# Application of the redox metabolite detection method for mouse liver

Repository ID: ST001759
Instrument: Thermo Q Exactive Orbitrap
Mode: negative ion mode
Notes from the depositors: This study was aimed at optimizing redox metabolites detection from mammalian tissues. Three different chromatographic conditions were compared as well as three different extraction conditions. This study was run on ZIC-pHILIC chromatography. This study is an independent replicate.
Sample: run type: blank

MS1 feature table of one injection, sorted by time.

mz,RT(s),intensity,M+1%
114.934,1110,1.3e4,-
516.800,1110,1.2e4,-
223.134,1112,2.2e4,-
201.113,1112,1.9e4,-
192.103,1112,1.8e4,-
235.905,1112,1.5e4,-
352.870,1112,1.2e4,-
360.889,1112,1.2e4,-
160.910,1112,1.2e4,-
125.097,1113,2.1e4,-
213.143,1113,1.8e4,-
170.082,1113,1.8e4,-
165.997,1113,1.7e4,-
256.916,1113,1.5e4,-
123.020,1113,1.5e4,-
139.077,1113,1.5e4,-
166.044,1113,1.4e4,-
96.960,1113,1.3e4,-
135.945,1115,2.2e4,-
141.056,1115,2.0e4,-
96.988,1115,1.5e4,-
236.174,1115,1.5e4,-
346.877,1115,1.4e4,-
197.097,1115,1.2e4,-
116.035,1116,1.9e4,-
130.051,1116,1.7e4,-
169.098,1116,1.7e4,-
221.155,1116,1.6e4,-
123.009,1116,1.5e4,-
342.873,1116,1.4e4,-
292.916,1116,1.3e4,-
276.926,1116,1.1e4,-
151.077,1118,1.9e4,-
340.910,1118,1.7e4,-
247.170,1118,1.5e4,-
145.087,1118,1.4e4,-
212.075,1118,1.4e4,-
323.874,1118,1.2e4,-
233.191,1119,1.5e4,-
163.113,1119,2.2e4,-
208.954,1119,2.0e4,-
282.911,1119,1.3e4,-
412.850,1119,1.2e4,-
130.087,1121,1.9e4,-
255.901,1121,1.7e4,-
211.134,1121,1.5e4,-
368.871,1121,1.5e4,-
123.902,1121,1.4e4,-
227.129,1121,1.3e4,-
260.929,1121,1.3e4,-
125.061,1121,1.2e4,-
225.150,1121,1.1e4,-
220.936,1122,2.3e4,-
221.182,1122,2.1e4,-
86.025,1122,2.0e4,-
113.036,1122,1.5e4,-
266.151,1122,1.3e4,-
242.221,1122,1.3e4,-
162.093,1122,1.3e4,-
166.066,1122,1.3e4,-
97.030,1122,1.1e4,-
194.940,1124,1.6e4,-
238.889,1125,2.1e4,-
416.854,1125,1.9e4,-
197.958,1125,1.6e4,-
221.118,1125,1.4e4,-
520.809,1125,1.3e4,-
253.145,1125,1.2e4,-
340.898,1125,1.2e4,-
126.020,1127,1.6e4,-
116.072,1127,1.5e4,-
167.071,1127,1.5e4,-
346.878,1127,1.1e4,-
199.134,1128,2.2e4,-
154.972,1128,2.1e4,-
105.056,1128,1.8e4,-
238.128,1128,1.6e4,-
363.865,1128,1.5e4,-
280.207,1128,1.4e4,-
139.015,1128,1.3e4,-
167.038,1130,2.3e4,-
220.936,1130,1.8e4,-
323.874,1130,1.3e4,-
269.212,1130,1.3e4,-
428.827,1130,1.3e4,-
344.878,1131,1.7e4,-
138.942,1131,1.7e4,-
360.857,1131,1.7e4,-
407.902,1131,1.3e4,-
233.191,1131,1.2e4,-
182.010,1133,2.1e4,-
108.046,1133,1.7e4,-
247.912,1133,1.5e4,-
116.072,1133,1.5e4,-
234.933,1133,1.4e4,-
266.902,1133,1.3e4,-
139.077,1134,1.6e4,-
252.944,1136,1.5e4,-
166.051,1136,1.2e4,-
353.866,1136,1.2e4,-
296.909,1136,1.2e4,-
130.051,1136,1.2e4,-
221.118,1137,1.5e4,-
292.916,1137,1.3e4,-
352.870,1139,2.0e4,-
238.889,1139,1.9e4,-
96.985,1139,1.7e4,-
139.015,1139,1.7e4,-
179.056,1139,1.4e4,-
123.902,1139,1.3e4,-
94.030,1139,1.3e4,-
282.911,1139,1.2e4,-
236.105,1139,1.2e4,-
343.871,1139,1.2e4,-
165.997,1140,2.1e4,-
168.013,1140,2.1e4,-
340.204,1140,1.9e4,-
187.061,1140,1.5e4,-
211.134,1140,1.5e4,-
196.903,1140,1.3e4,-
137.967,1140,1.2e4,-
167.072,1140,1.1e4,-
125.061,1142,1.8e4,-
238.128,1142,1.6e4,-
464.991,1142,1.5e4,-
135.945,1142,1.5e4,-
372.067,1142,1.4e4,-
346.878,1142,1.2e4,-
166.044,1142,1.2e4,-
408.860,1142,1.2e4,-
123.056,1143,2.3e4,-
157.051,1143,2.1e4,-
255.901,1143,1.8e4,-
410.825,1143,1.4e4,-
300.905,1143,1.4e4,-
340.898,1143,1.3e4,-
225.186,1143,1.2e4,-
315.058,1143,1.2e4,-
476.820,1143,1.2e4,-
83.014,1143,1.2e4,-
174.955,1145,1.8e4,-
342.874,1145,1.5e4,-
194.940,1145,1.5e4,-
273.883,1145,1.4e4,-
235.905,1145,1.4e4,-
108.046,1145,1.4e4,-
123.009,1145,1.3e4,-
133.066,1145,1.2e4,-
242.221,1145,1.2e4,-
311.892,1146,2.0e4,-
280.207,1146,1.6e4,-
201.113,1146,1.5e4,-
308.883,1146,1.5e4,-
138.942,1146,1.4e4,-
224.166,1146,1.4e4,-
223.077,1146,1.3e4,-
356.875,1146,1.3e4,-
80.012,1146,1.3e4,-
295.911,1146,1.2e4,-
319.884,1146,1.2e4,-
223.134,1148,1.8e4,-
212.075,1148,1.5e4,-
141.056,1148,1.4e4,-
192.103,1148,1.3e4,-
126.020,1148,1.3e4,-
249.171,1148,1.3e4,-
298.914,1148,1.2e4,-
253.145,1148,1.2e4,-
234.957,1148,1.2e4,-
256.916,1149,1.5e4,-
90.028,1149,1.2e4,-
442.832,1151,1.6e4,-
119.035,1151,1.2e4,-
86.025,1152,1.7e4,-
333.880,1152,1.4e4,-
288.895,1152,1.3e4,-
341.869,1152,1.3e4,-
260.929,1152,1.2e4,-
116.072,1152,1.2e4,-
105.056,1154,1.5e4,-
323.874,1154,1.5e4,-
163.113,1154,1.4e4,-
119.050,1154,1.4e4,-
96.985,1154,1.3e4,-
299.888,1155,2.0e4,-
123.045,1155,1.7e4,-
113.036,1155,1.6e4,-
125.061,1155,1.6e4,-
196.904,1155,1.5e4,-
163.040,1155,1.5e4,-
220.936,1155,1.5e4,-
330.922,1155,1.4e4,-
166.015,1155,1.2e4,-
145.087,1157,1.9e4,-
140.035,1157,1.8e4,-
308.883,1157,1.6e4,-
96.960,1157,1.5e4,-
346.877,1157,1.5e4,-
135.945,1157,1.4e4,-
112.999,1158,2.1e4,-
299.044,1158,2.0e4,-
94.030,1158,1.7e4,-
352.870,1160,1.9e4,-
246.942,1160,1.9e4,-
458.859,1160,1.2e4,-
211.134,1161,1.8e4,-
208.954,1161,1.7e4,-
336.889,1161,1.5e4,-
101.981,1161,1.3e4,-
125.097,1163,2.1e4,-
340.898,1163,1.7e4,-
194.940,1163,1.7e4,-
166.066,1163,1.6e4,-
315.058,1163,1.4e4,-
300.894,1163,1.2e4,-
126.020,1163,1.2e4,-
450.818,1163,1.1e4,-
460.843,1164,1.7e4,-
478.858,1164,1.7e4,-
426.857,1164,1.4e4,-
197.155,1164,1.3e4,-
225.186,1164,1.2e4,-
291.160,1164,1.1e4,-
229.935,1166,2.0e4,-
274.925,1166,1.7e4,-
130.087,1166,1.5e4,-
139.077,1166,1.5e4,-
135.945,1166,1.4e4,-
212.075,1166,1.3e4,-
126.056,1166,1.2e4,-
131.071,1167,2.3e4,-
207.139,1167,2.1e4,-
133.066,1167,2.0e4,-
130.051,1167,1.8e4,-
249.171,1167,1.7e4,-
154.972,1167,1.6e4,-
223.077,1167,1.5e4,-
255.919,1167,1.3e4,-
125.024,1169,1.7e4,-
113.036,1169,1.5e4,-
225.150,1169,1.4e4,-
474.835,1169,1.3e4,-
156.952,1169,1.2e4,-
169.098,1170,2.2e4,-
86.025,1170,1.5e4,-
163.077,1170,1.4e4,-
258.921,1170,1.4e4,-
138.942,1170,1.4e4,-
192.103,1170,1.2e4,-
406.882,1172,2.2e4,-
335.883,1172,1.8e4,-
199.134,1172,1.8e4,-
540.807,1172,1.7e4,-
149.061,1172,1.7e4,-
108.046,1172,1.5e4,-
461.842,1172,1.4e4,-
162.093,1172,1.3e4,-
524.830,1172,1.2e4,-
232.937,1172,1.1e4,-
182.010,1173,1.9e4,-
213.143,1173,1.8e4,-
255.901,1173,1.7e4,-
236.174,1173,1.5e4,-
118.927,1173,1.4e4,-
424.854,1173,1.1e4,-
192.911,1175,2.2e4,-
343.871,1175,1.9e4,-
375.875,1175,1.9e4,-
588.789,1175,1.9e4,-
116.035,1175,1.7e4,-
166.066,1175,1.5e4,-
323.875,1175,1.5e4,-
350.861,1175,1.4e4,-
123.902,1175,1.4e4,-
363.864,1177,1.8e4,-
396.853,1177,1.6e4,-
449.834,1178,1.2e4,-
353.877,1178,1.7e4,-
165.997,1178,1.5e4,-
284.268,1178,1.2e4,-
402.872,1178,1.1e4,-
338.885,1180,1.9e4,-
139.077,1180,1.8e4,-
96.985,1180,1.8e4,-
230.936,1180,1.6e4,-
145.087,1180,1.5e4,-
141.056,1180,1.5e4,-
309.174,1180,1.2e4,-
119.035,1180,1.2e4,-
576.802,1180,1.2e4,-
503.824,1180,1.2e4,-
201.077,1180,1.1e4,-
71.014,1181,2.2e4,-
112.999,1181,2.0e4,-
409.868,1181,1.9e4,-
225.186,1181,1.9e4,-
340.898,1181,1.6e4,-
212.075,1181,1.5e4,-
300.894,1181,1.4e4,-
493.811,1181,1.1e4,-
388.865,1183,2.2e4,-
361.865,1183,1.8e4,-
280.942,1183,1.6e4,-
429.839,1183,1.5e4,-
424.853,1183,1.5e4,-
118.927,1183,1.2e4,-
254.221,1183,1.2e4,-
272.922,1184,2.2e4,-
422.858,1184,2.2e4,-
157.051,1184,2.1e4,-
523.820,1184,2.0e4,-
168.013,1184,1.9e4,-
246.942,1184,1.8e4,-
322.893,1184,1.8e4,-
606.780,1184,1.8e4,-
86.025,1184,1.8e4,-
267.233,1184,1.5e4,-
346.915,1184,1.4e4,-
372.867,1184,1.4e4,-
438.865,1184,1.4e4,-
824.729,1184,1.3e4,-
358.881,1184,1.3e4,-
236.174,1184,1.3e4,-
425.843,1184,1.2e4,-
555.796,1184,1.2e4,-
331.000,1184,1.2e4,-
292.192,1184,1.1e4,-
96.988,1186,2.3e4,-
286.923,1186,2.3e4,-
302.896,1186,2.0e4,-
478.858,1186,1.8e4,-
105.056,1186,1.8e4,-
249.171,1186,1.6e4,-
80.012,1186,1.6e4,-
468.831,1186,1.3e4,-
224.166,1186,1.3e4,-
472.854,1186,1.2e4,-
441.846,1187,1.6e4,-
255.901,1187,1.6e4,-
458.859,1187,1.5e4,-
528.822,1187,1.3e4,-
233.191,1187,1.3e4,-
503.823,1189,1.6e4,-
343.871,1189,1.2e4,-
353.876,1189,1.2e4,-
556.806,1190,2.1e4,-
126.020,1190,1.9e4,-
412.886,1190,1.8e4,-
207.139,1190,1.8e4,-
308.883,1190,1.8e4,-
336.889,1190,1.7e4,-
594.795,1190,1.5e4,-
236.174,1190,1.4e4,-
628.774,1191,1.3e4,-
157.051,1192,2.2e4,-
375.875,1192,1.9e4,-
335.882,1192,1.7e4,-
461.842,1192,1.5e4,-
145.087,1192,1.5e4,-
187.061,1192,1.4e4,-
251.165,1192,1.3e4,-
401.872,1193,1.9e4,-
125.097,1193,2.2e4,-
151.077,1193,2.2e4,-
221.182,1193,2.1e4,-
201.113,1193,2.0e4,-
450.842,1193,1.9e4,-
410.825,1193,1.8e4,-
130.051,1193,1.5e4,-
208.954,1193,1.3e4,-
166.023,1195,1.9e4,-
272.922,1195,1.8e4,-
178.934,1195,1.6e4,-
101.981,1195,1.5e4,-
372.861,1195,1.5e4,-
240.059,1195,1.3e4,-
220.936,1195,1.1e4,-
229.935,1196,1.9e4,-
299.888,1196,1.9e4,-
211.134,1196,1.8e4,-
94.030,1196,1.6e4,-
166.015,1196,1.3e4,-
227.129,1196,1.3e4,-
306.898,1198,2.1e4,-
414.847,1198,1.5e4,-
363.860,1198,1.5e4,-
371.871,1198,1.4e4,-
127.015,1198,1.3e4,-
431.031,1198,1.1e4,-
183.103,1199,2.2e4,-
167.038,1199,2.1e4,-
265.164,1199,1.9e4,-
212.075,1199,1.8e4,-
139.015,1199,1.7e4,-
168.961,1201,2.0e4,-
125.061,1201,1.9e4,-
322.893,1201,1.8e4,-
588.788,1201,1.7e4,-
221.118,1201,1.5e4,-
187.061,1201,1.4e4,-
